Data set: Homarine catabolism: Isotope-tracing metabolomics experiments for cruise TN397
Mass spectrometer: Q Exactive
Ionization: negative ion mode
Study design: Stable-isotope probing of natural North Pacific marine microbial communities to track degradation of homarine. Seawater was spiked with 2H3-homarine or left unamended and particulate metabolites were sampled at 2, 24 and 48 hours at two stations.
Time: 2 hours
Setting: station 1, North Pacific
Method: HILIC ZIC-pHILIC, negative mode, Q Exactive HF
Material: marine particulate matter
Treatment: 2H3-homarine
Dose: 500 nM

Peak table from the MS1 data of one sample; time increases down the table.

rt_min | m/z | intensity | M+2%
24.87 | 169.051 | 4.2e4 | -
24.89 | 110.024 | 3.9e5 | -
24.89 | 169.025 | 6.0e4 | -
24.89 | 104.034 | 5.7e4 | -
24.89 | 79.016 | 5.3e4 | -
24.89 | 183.052 | 4.9e4 | -
24.90 | 78.918 | 1.5e5 | -
24.90 | 112.014 | 1.2e5 | -
24.90 | 169.061 | 6.8e4 | -
24.90 | 165.066 | 6.2e4 | -
24.92 | 100.003 | 4.6e5 | -
24.92 | 101.982 | 6.6e4 | -
24.93 | 129.030 | 3.5e5 | -
24.93 | 115.014 | 2.9e5 | -
24.93 | 115.039 | 2.2e5 | -
24.93 | 103.014 | 7.7e4 | -
24.95 | 101.023 | 3.1e5 | -
24.95 | 100.039 | 3.0e5 | -
24.95 | 69.016 | 1.8e5 | -
